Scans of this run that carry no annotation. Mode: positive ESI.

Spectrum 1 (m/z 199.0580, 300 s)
mzs = { 180.9762,167.0025,166.9603,159.9715,153.8924,152.9030,150.9629,138.9643,136.0138,123.0113,120.9534,91.0021,88.9540,84.9600 };
intensities = { 34,30,81,19,21,22,45,19,28,100,84,18,17,35 };

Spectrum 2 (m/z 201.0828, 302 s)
mzs = { 201.0864,199.0425,191.8719,184.9321,182.9959,182.9714,182.9372,177.9045,175.9459,168.9564,168.8519,136.9666,136.9322,82.9406 };
intensities = { 100,4,7,5,3,3,29,9,2,30,2,2,38,1 };

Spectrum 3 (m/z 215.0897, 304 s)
mzs = { 215.0899,199.9752,196.9861,196.8908,196.8532,183.1387,183.0001,182.9376,168.9558,166.9328,136.9311,88.0376,80.9498,76.9280 };
intensities = { 100,3,9,4,3,2,3,45,2,2,5,4,5,3 };

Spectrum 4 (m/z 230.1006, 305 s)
mzs = { 230.1004,212.8522,211.9331,211.9137,199.0583,198.0443,197.8972,196.8613,186.9885,178.8838,166.9420 };
intensities = { 100,2,2,5,7,4,3,3,1,8,7 };

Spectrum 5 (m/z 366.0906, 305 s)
mzs = { 366.0920,302.1286,240.8765,232.9069,231.9955,210.0308,173.0490,171.0330,131.0703,115.0070,89.0705 };
intensities = { 100,4,4,6,4,4,98,26,3,5,4 };

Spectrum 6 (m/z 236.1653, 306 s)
mzs = { 236.1673,217.9370,204.8773,192.9421,174.0896,172.9299,153.9252,144.1016,136.1098,112.0759,101.0593,91.0532,83.0492,65.0388 };
intensities = { 53,7,7,6,10,11,8,31,7,6,9,100,8,9 };

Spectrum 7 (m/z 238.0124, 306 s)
mzs = { 192.1810,191.9718,191.8594,179.1228,179.0815,176.9050,174.0534,173.9303,149.0545,146.1075,112.0738,91.0524,87.0416,84.9575 };
intensities = { 25,50,36,37,47,65,36,26,20,70,37,63,100,39 };

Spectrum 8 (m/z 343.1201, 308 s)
mzs = { 307.1438,275.1151,275.0742,210.0310,209.0789,209.0270,173.0489,157.0836,115.0079 };
intensities = { 36,3,3,4,3,100,64,4,5 };

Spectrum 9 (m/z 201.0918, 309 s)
mzs = { 201.0925,186.9167,183.0985,182.9563,182.9396,168.9574,157.0121,141.0029,138.9428,136.9310,103.0753,84.9618 };
intensities = { 100,7,2,10,15,55,2,5,8,34,3,8 };

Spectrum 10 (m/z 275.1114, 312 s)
mzs = { 275.1115,256.8318,247.8541,243.0838,224.9362,224.9131,206.8928,203.0152,189.0431,181.0907,176.8882,176.8712,160.0952,121.0265 };
intensities = { 100,7,7,24,16,25,9,6,19,6,13,9,7,6 };

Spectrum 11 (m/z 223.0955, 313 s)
mzs = { 223.0956,204.9548,186.9474,184.0728,172.9390,145.0830,144.0862,133.0430,125.0222,101.0670,100.9504,86.0982,84.9597,74.9751 };
intensities = { 81,32,41,34,66,28,27,80,100,47,32,43,74,40 };

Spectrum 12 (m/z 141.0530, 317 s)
mzs = { 127.0359,122.9135,116.9334,109.0248,108.9254,95.0871,89.0203,80.9938,79.0238,79.0116,76.9278,74.9287,68.9818,56.9641 };
intensities = { 22,43,34,100,16,31,47,20,41,31,53,59,35,23 };

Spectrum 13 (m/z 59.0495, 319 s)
mzs = { 59.0754,59.0488,59.0051,58.9921,58.9682 };
intensities = { 3,100,4,2,16 };

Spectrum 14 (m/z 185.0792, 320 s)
mzs = { 170.9122,167.0664,166.9960,166.8820,163.0018,153.0385,152.9787,152.9014,148.9562,136.9871,122.9660,120.9538,84.9590,73.0106 };
intensities = { 28,24,100,28,31,32,48,29,22,97,36,45,53,26 };

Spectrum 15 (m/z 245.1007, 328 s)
mzs = { 245.1003,230.9189,226.9825,226.9633,226.8912,222.0795,212.9971,212.9083,194.9596,180.8754,147.0694 };
intensities = { 100,6,7,3,5,8,4,1,1,2,1 };

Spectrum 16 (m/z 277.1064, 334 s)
mzs = { 259.1165,240.9429,233.0695,231.0456,201.0734,189.0435,150.9682,146.9364,145.0177,134.9414,124.9914,100.9891,84.9609,56.9641 };
intensities = { 83,22,27,19,21,75,80,19,100,24,34,20,20,31 };

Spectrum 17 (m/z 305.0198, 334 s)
mzs = { 287.1287,261.1310,260.8290,215.0231,199.0088,198.9916,197.0127,190.9244,169.0181,155.0025,150.9711,127.0079,84.9956 };
intensities = { 60,4,3,16,5,7,100,3,31,3,33,3,6 };

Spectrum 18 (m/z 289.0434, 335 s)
mzs = { 289.0435,243.0476,230.0944,199.0482,197.0304,193.9476,183.0103,182.9791,181.0338,180.9984,153.0409,153.0073,127.0227,83.0356 };
intensities = { 42,75,46,85,66,37,71,62,57,100,91,66,70,50 };

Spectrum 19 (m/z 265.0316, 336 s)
mzs = { 247.1071,236.9941,214.9167,205.0081,203.0314,201.0170,172.9766,158.9985,158.9672,158.9042,152.9971,132.9913,91.0145,62.9831 };
intensities = { 24,27,55,40,24,52,28,59,100,34,29,49,38,60 };

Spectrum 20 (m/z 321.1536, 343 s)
mzs = { 321.1518,303.1418,302.8894,289.1287,284.9050,284.8710,266.8697,264.9205,257.1015,252.9152,242.9956,189.0439,145.0162,143.0704 };
intensities = { 100,87,10,40,7,11,12,9,49,8,11,90,14,9 };

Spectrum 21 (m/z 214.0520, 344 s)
mzs = { 196.1700,153.0681,151.9203,147.9653,140.9170,138.9761,136.9305,129.9518,109.1074,91.0508,84.9567,76.0222,70.0652,58.0642 };
intensities = { 42,57,65,33,42,40,75,100,29,42,44,41,50,38 };

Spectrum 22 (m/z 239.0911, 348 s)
mzs = { 188.9380,186.8816,174.9523,174.9348,171.0315,161.8898,159.0114,143.0424,136.9342,135.9072,116.9318,86.9666,84.9582,56.9631 };
intensities = { 29,60,100,50,52,37,31,30,46,29,30,40,28,32 };

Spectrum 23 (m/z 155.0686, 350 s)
mzs = { 136.9750,136.9286,124.9631,123.0058,118.9202,106.9980,105.0018,97.0626,95.0090,90.9030,84.9625,76.9988,58.9539,55.0538 };
intensities = { 20,13,17,21,36,37,11,30,93,100,32,33,22,7 };

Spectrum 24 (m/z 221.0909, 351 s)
mzs = { 221.0910,204.0993,176.8923,170.9977,167.0380,165.9354,156.9271,145.9382,127.0063,102.9673,98.9599,87.0451,84.9592,73.0273 };
intensities = { 73,39,20,38,57,100,59,12,47,22,45,18,79,66 };

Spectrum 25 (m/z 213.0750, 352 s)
mzs = { 213.0748,195.9503,195.0447,194.9537,194.9379,194.8870,183.0670,180.9797,180.9487,180.9135,177.0307,158.9323,147.0489,84.9618 };
intensities = { 100,5,5,7,14,3,10,5,28,5,3,5,6,4 };

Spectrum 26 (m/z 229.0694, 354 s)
mzs = { 229.0686,211.2452,210.9776,197.0760,196.9752,167.0349,164.9818,146.0281,140.1091,136.9302,118.9196,116.0686,91.0528,84.9592 };
intensities = { 100,6,6,4,6,11,8,6,10,36,4,42,30,5 };

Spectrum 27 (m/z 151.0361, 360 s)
mzs = { 133.0244,127.0073,122.9498,119.0124,118.9638,103.0156,101.0110,100.9564,89.9045,88.9986,86.9622,74.9304,70.9809,56.9430 };
intensities = { 38,5,17,50,22,100,15,15,5,14,18,10,7,7 };

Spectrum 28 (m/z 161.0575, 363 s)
mzs = { 161.0576,133.9369,132.9961,129.9891,129.0030,128.9858,128.9588,128.9364,114.9860,101.0440,88.9903,86.9928,84.9584,68.9805 };
intensities = { 100,1,1,2,17,6,1,1,4,1,2,2,2,2 };

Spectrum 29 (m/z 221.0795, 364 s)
mzs = { 221.0772,202.9640,188.9103,188.8792,172.9582,150.9163,139.0023,138.1252,134.9417,129.0167,115.0077,87.0597,84.9601,81.0684 };
intensities = { 100,66,31,17,17,17,25,38,31,18,49,14,84,48 };

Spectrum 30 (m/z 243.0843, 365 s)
mzs = { 243.0873,224.9805,224.9029,210.9073,197.9390,192.9373,185.9385,178.9141,134.9122,116.9318,110.0721,84.9608,68.9818,58.0652 };
intensities = { 100,31,62,30,30,41,45,44,39,69,35,76,31,55 };

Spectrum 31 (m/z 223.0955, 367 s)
mzs = { 223.0961,213.9123,204.9291,204.8891,194.9180,191.0278,190.9381,190.9101,176.9627,163.1341,144.9922,134.9417,56.9638,53.0002 };
intensities = { 100,16,2,21,2,6,8,1,8,2,4,5,8,2 };

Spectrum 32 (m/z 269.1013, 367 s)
mzs = { 269.1050,251.1284,211.0988,207.1017,204.8841,181.0852,176.8884,153.0207,148.9648,138.0400,136.9311,84.9563,80.9523,58.9590 };
intensities = { 100,44,41,39,32,55,42,55,29,70,39,36,31,57 };

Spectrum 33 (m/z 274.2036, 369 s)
mzs = { 274.2041,265.8997,264.8941,257.0406,256.9609,256.8585,256.0778,249.8192,243.7593,243.0855,242.9497,242.8604,241.8475,136.0722 };
intensities = { 100,3,9,14,8,8,4,5,3,9,14,3,3,3 };

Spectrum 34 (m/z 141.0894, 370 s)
mzs = { 122.9207,108.9730,96.9973,96.9240,84.9753,84.9568,79.0162,76.9278,64.9976 };
intensities = { 20,7,12,19,5,36,6,100,32 };

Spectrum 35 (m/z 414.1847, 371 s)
mzs = { 301.1011,265.1247,188.0161,152.0392 };
intensities = { 100,15,41,12 };

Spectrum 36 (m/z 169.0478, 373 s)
mzs = { 160.0592,151.0344,139.0001,136.9317,133.0249,132.9779,124.0067,121.0124,120.0098,118.9210,97.0118,81.0713,76.9309,56.0511 };
intensities = { 13,9,18,100,25,14,36,18,10,31,13,12,16,11 };

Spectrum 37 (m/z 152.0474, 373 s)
mzs = { 152.0466,135.0301,120.0084,118.9179,117.9281,108.9957,108.9463,100.9890,98.9747,88.9507,87.9571,85.9613,59.0731,56.9630 };
intensities = { 100,19,41,17,42,32,49,16,26,29,42,32,28,15 };

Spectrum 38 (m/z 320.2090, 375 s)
mzs = { 320.2087,303.1418,284.8770,275.0777,275.0496,269.9118,257.0974,202.1155,201.1134,157.0022,139.0777,93.0685,84.9607,74.9316 };
intensities = { 18,7,7,12,11,11,6,9,100,7,8,7,6,7 };

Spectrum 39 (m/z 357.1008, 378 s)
mzs = { 321.1241,277.0984,233.0719,189.0437 };
intensities = { 100,13,11,4 };

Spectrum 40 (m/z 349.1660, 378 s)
mzs = { 349.1659,332.1578,331.1557,317.1216,312.9949,306.1596,305.1583,266.8789,222.9391,220.8950,70.0674 };
intensities = { 100,2,42,5,3,2,13,2,1,2,1 };

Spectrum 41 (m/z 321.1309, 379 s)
mzs = { 321.1353,303.1415,289.1239,277.0964,257.0997,257.0664,233.0706,231.0549,215.0601,189.0433,84.9570,84.0781,82.9790,58.9605 };
intensities = { 64,29,12,84,8,6,100,7,8,45,12,8,7,9 };

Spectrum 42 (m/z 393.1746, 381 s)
mzs = { 393.1748,380.1266,375.1609,361.1538,357.1099,357.0840,350.2011,349.1666,347.1196,331.1536,317.1032,315.3207,236.0906,129.1013 };
intensities = { 100,6,30,5,7,16,6,14,22,48,5,6,8,6 };

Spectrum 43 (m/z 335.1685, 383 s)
mzs = { 335.1696,317.0948,303.1424,277.0957,247.0825,233.0711,203.0601 };
intensities = { 52,3,100,5,5,23,6 };

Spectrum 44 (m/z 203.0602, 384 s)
mzs = { 203.0592,175.9364,170.9927,166.9945,157.0508,152.9802,139.0468,128.9848,122.9661,100.9922,95.0159,87.9428,84.9596,56.9629 };
intensities = { 13,12,13,43,11,100,12,19,13,25,9,13,83,15 };

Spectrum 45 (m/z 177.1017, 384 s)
mzs = { 177.1018,168.9221,158.9927,151.9004,145.0165,144.9866,144.9347,133.0825,131.0011,130.9654,98.9830,84.9599 };
intensities = { 100,5,1,2,4,27,4,3,3,15,1,31 };

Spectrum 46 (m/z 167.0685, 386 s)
mzs = { 167.0686,149.0562,148.9633,148.9473,139.0167,138.9861,137.0361,135.0213,134.9597,134.9328,125.0584,122.9710,116.9879,84.9603 };
intensities = { 100,7,2,1,2,3,2,5,14,2,1,1,1,3 };

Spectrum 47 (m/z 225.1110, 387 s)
mzs = { 225.1116,207.1011,207.0535,206.8942,189.0038,188.9424,178.9039,171.9251,167.1069,160.9405,160.9281,95.0034,84.9584,72.9864 };
intensities = { 100,17,14,8,11,10,5,8,12,24,23,10,29,10 };

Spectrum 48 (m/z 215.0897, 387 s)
mzs = { 215.0882,183.0332,183.0153,182.9634,179.0316,178.9770,160.9382,154.0887,140.9148,136.9307,134.9194,110.9914,84.9600,51.0057 };
intensities = { 34,16,20,14,11,14,14,15,38,100,18,13,64,30 };

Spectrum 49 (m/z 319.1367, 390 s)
mzs = { 319.1379,301.1284,287.1121,286.8087,268.9186,260.1170,250.9066,233.0689,214.9982,210.9609,198.9447,189.0439,145.0195,144.9278 };
intensities = { 100,7,75,4,10,8,10,21,4,5,9,19,9,4 };

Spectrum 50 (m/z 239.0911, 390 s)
mzs = { 239.0948,220.9921,213.8953,207.1048,194.9533,174.9537,174.9318,162.9378,160.9400,153.8913,110.0977,84.9596,58.0670,56.9648 };
intensities = { 75,40,58,49,46,45,58,80,100,48,95,41,59,60 };

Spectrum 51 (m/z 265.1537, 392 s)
mzs = { 265.1534,214.9554,214.9264,214.8854,210.1118,209.8939,202.1243,187.9503,177.0875,162.9193,136.9331,125.0255,84.9594,56.9654 };
intensities = { 100,7,12,8,9,7,7,14,15,8,9,12,7,9 };

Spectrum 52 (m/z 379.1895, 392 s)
mzs = { 361.1629,347.1660,337.8327,334.1963,324.9354,321.0505,315.3230,306.8532,303.1433,289.1273,258.7571,239.0585,216.8746,72.0781 };
intensities = { 8,100,6,8,6,5,8,8,20,7,5,10,6,5 };

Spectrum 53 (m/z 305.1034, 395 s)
mzs = { 287.1091,273.1315,266.9216,261.9056,259.8728,236.8540,230.9537,222.9441,213.0025,208.8640,189.0377,150.9726,144.0978,109.0654 };
intensities = { 100,76,30,47,39,20,25,18,17,22,16,30,20,40 };

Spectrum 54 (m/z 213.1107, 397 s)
mzs = { 213.1090,177.0322,167.0546,163.0184,154.1224,148.9977,138.9694,134.9409,133.0075,116.9304,109.1004,95.0117,84.9592,82.9432 };
intensities = { 62,13,23,37,18,16,32,21,11,21,28,14,100,20 };

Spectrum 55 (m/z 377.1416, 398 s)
mzs = { 377.1446,361.3706,360.8960,359.8345,351.2748,345.9446,345.8245,345.0182,344.9662,343.8690,341.8106,341.0974,327.0828,308.8999 };
intensities = { 100,5,8,8,3,5,3,8,6,4,5,3,3,3 };

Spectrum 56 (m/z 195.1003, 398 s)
mzs = { 195.0999,176.9433,167.8999,162.9915,162.9560,162.9387,157.0197,148.9592,119.0107,116.9318,113.9776,86.9568,84.9600,59.0665 };
intensities = { 36,9,18,12,7,8,27,10,22,12,11,7,100,26 };

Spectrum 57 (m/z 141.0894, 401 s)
mzs = { 130.9393,120.0651,109.0221,108.9763,82.9823,79.0132,77.0403,76.9278,74.9311,70.9871,69.0709,63.9944,60.9572,56.9635 };
intensities = { 7,17,10,7,23,27,25,100,15,25,12,4,7,22 };

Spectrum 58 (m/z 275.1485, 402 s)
mzs = { 275.1477,256.9642,243.9821,229.0726,224.9096,214.1418,211.0664,210.8325,199.0607,128.0772,115.0040,112.9909,84.9569,57.0714 };
intensities = { 100,6,6,7,7,6,5,6,5,6,12,14,5,5 };

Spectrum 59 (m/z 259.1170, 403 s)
mzs = { 259.1173,241.1445,226.8947,222.9142,216.0598,208.8785,194.9366,194.9082,194.8597,162.9355,141.0884,98.9694,84.9601,56.9633 };
intensities = { 100,7,5,7,5,8,9,18,9,5,12,8,12,10 };

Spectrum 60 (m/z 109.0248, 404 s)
mzs = { 109.0246,92.9851,92.9747,90.9795,85.9745,84.9614,79.0152,76.9971,76.9284 };
intensities = { 100,7,6,16,3,7,37,8,41 };

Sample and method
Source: Mus musculus
Mass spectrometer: 6545 Q-TOF LC/MS
Preparation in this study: BALF extracted with chloroform-methanol-water (1:3:1); LC-MS/MS on Agilent 6545 Q-TOF, Poroshell 120 SB-C18 column (2.1x100 mm, 2.7 um), positive mode.
Treatment: sham (no EV treatment)
Extract: chloroform-methanol-water (1:3:1)
Latitude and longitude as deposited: 40.00 N, 83.02 W
Material: bronchoalveolar lavage fluid
Health: ARDS model
Title: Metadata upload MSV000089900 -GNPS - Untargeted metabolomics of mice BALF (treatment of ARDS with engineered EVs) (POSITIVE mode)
